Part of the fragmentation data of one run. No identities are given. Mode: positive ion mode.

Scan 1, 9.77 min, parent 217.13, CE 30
strong (>30%): 59.48 62.85 62.87 64.63 68.08 68.08 70.95 70.96 75.23 80.77 84.51 88.05 90.59 90.88 92.69 92.98 98.16 133.79

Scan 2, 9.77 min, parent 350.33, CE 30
strong (>30%): 221.95 301.48
medium (5-30%): 62.84 65.32 77.19 77.32 86.12 97.20 103.91 119.17 138.06 139.86 190.08 213.77 275.02 293.34 318.84 343.49

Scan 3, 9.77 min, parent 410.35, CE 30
strong (>30%): 65.88 68.10 70.95 93.55 99.48 121.55 123.27 160.51 177.35 178.27 198.56 268.48 296.16 301.48 301.49 335.57 362.49
medium (5-30%): 52.30

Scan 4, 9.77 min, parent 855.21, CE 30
strong (>30%): 62.78 65.35 70.87 85.46 113.06 132.79 159.11 159.83 160.49 185.85 200.32 224.70 224.71 249.20 375.70 510.19 512.69 698.27

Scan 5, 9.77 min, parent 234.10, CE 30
strong (>30%): 53.70 55.50 65.96 110.17 160.71 167.87 176.81 186.61 215.24 217.27 224.70 225.96

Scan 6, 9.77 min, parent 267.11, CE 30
strong (>30%): 65.60 79.19 185.16 221.30 221.31
medium (5-30%): 50.11 50.89 51.20 54.07 56.33 56.39 56.45 75.99 77.28 88.08 194.44

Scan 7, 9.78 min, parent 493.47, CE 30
strong (>30%): 60.75 65.29 70.74 78.49 112.68 121.47 134.87 162.53 195.23 206.45 224.25 224.26 229.41 235.87 298.16 301.49 311.01 473.57

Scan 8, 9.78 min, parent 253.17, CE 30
strong (>30%): 52.03 53.63 59.72 64.38 65.18 66.01 68.07 68.60 70.93 92.71 102.68 119.32 132.94 147.72 162.26 206.83 223.57 225.36

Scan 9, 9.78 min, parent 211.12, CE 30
strong (>30%): 52.50 53.30 54.56 56.24 59.60 62.69 62.77 62.77 65.30 65.31 77.11 92.51 109.85 116.47 141.42 153.37 169.93

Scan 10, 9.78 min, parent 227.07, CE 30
strong (>30%): 54.22 63.34 71.38 71.41 74.63 77.88 81.50 90.03 90.08 93.39 95.65 103.05 117.57 122.07 129.10 160.47 167.75 224.89

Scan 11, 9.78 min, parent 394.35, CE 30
strong (>30%): 55.84 58.49 62.81 62.84 65.38 65.39 74.02 74.02 82.08 109.84 115.10 123.31 133.43 154.95 216.43 225.59 260.26 378.76

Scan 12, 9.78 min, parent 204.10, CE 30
strong (>30%): 65.27 65.37 65.38 70.95 74.00 77.70 84.37 131.03 143.59 149.36 151.18 177.26

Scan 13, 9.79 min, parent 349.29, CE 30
strong (>30%): 52.13 62.78 62.80 65.33 65.37 65.39 65.40 65.41 66.36 68.03 68.06 73.03 82.14 85.42 118.24 154.15 286.23 301.48

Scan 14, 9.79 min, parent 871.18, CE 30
strong (>30%): 63.27 63.31 301.49
medium (5-30%): 63.90 65.95 68.59 68.60 71.44 77.96 81.44 84.90 85.77 115.26 162.59 242.37 402.42 532.16 718.32

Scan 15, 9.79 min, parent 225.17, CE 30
strong (>30%): 60.41 60.50 62.94 62.94 65.37 65.55 74.11 97.51 98.57 102.44 108.63 131.55 136.14 141.15 177.55 206.53 222.99 223.00

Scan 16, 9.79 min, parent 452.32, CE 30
strong (>30%): 65.29 68.08 137.02 161.49 166.07 219.54 225.29 225.30 250.84 263.90 264.17 271.09

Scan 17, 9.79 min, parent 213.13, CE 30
strong (>30%): 65.69 67.85 80.37 82.64 86.94 91.73 92.45 94.14 118.64 127.23 134.51 158.45 174.60 179.02

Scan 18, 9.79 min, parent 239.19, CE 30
strong (>30%): 51.13 54.47 58.66 63.43 65.83 70.63 71.58 85.17 108.45 115.27 139.96 164.54 185.69 188.53 222.44 224.56 224.58

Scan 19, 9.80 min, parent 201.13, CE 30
strong (>30%): 50.16 56.08 58.86 60.39 62.83 62.84 65.35 68.03 68.07 68.11 70.91 73.99 77.19 84.45 123.94 143.04 148.06 164.57

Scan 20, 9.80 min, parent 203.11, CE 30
strong (>30%): 61.33 65.34 65.40 65.50 67.99 68.30 77.21 92.61 92.62 101.04 102.08 102.55 114.30 128.85 162.23 168.73 185.22

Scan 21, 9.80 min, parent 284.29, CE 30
strong (>30%): 54.06 65.30 67.99 70.86 77.05 80.64 84.29 174.01 175.08 223.80 223.81 268.98

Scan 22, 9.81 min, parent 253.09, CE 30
strong (>30%): 65.41 68.06 222.41 222.42
medium (5-30%): 51.59 58.80 62.96 65.40 65.50 70.98 72.08 77.42 80.75 80.76 92.64 102.12 113.35 179.62

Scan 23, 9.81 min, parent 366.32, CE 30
strong (>30%): 53.57 60.01 62.82 64.47 65.29 65.35 70.94 73.15 80.60 82.41 102.10 102.73 141.31 177.62 197.09 223.25 242.42 247.73

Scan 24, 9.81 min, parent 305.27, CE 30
strong (>30%): 59.30 60.34 60.39 62.68 62.72 62.73 65.12 65.27 65.35 70.78 73.87 84.26 88.25 146.79 225.41 225.42 226.48

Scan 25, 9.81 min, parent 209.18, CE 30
strong (>30%): 55.13 64.99 65.21 65.22 66.48 67.97 126.81 178.19

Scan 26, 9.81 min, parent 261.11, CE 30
strong (>30%): 221.71
medium (5-30%): 54.94 58.71 59.64 65.50 68.19 69.96 74.25 84.57 98.33 108.65 113.89 131.14 162.92 183.26 253.23

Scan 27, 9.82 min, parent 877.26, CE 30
strong (>30%): 62.78 65.31 68.00 283.46 301.48 329.13 687.23
medium (5-30%): 65.28 65.89 71.03 92.08 103.79 114.49 115.08 116.55 159.54 209.62 210.52

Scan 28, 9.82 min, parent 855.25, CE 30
strong (>30%): 109.96 301.49 408.02 411.36
medium (5-30%): 62.65 63.32 65.50 71.61 74.54 103.03 109.97 122.26 123.83 149.00 161.35 189.73 288.61

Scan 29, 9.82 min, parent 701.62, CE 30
strong (>30%): 221.38 301.49
medium (5-30%): 51.28 57.29 57.29 62.94 64.23 71.01 102.18 117.25 132.33 212.21 251.88 557.74 634.53 684.55

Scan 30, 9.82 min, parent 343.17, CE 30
strong (>30%): 221.12
medium (5-30%): 62.48 68.17 69.49 74.15 75.51 109.18 128.81 131.45 138.87 139.15 145.96 178.01 212.92 220.87 269.72 301.48 301.50

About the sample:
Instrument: Thermo Q Exactive HF-X Orbitrap
Run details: method: reversed phase C30, polarity switching; run type: pooled QC; sample source: Plasma VLDL Fraction; sec fraction: QC Pool; chromatography: Reversed phase; Thermo Accucore C30 (150 x 2.1 mm, 2.6 µm); material: Blood (plasma)
Project: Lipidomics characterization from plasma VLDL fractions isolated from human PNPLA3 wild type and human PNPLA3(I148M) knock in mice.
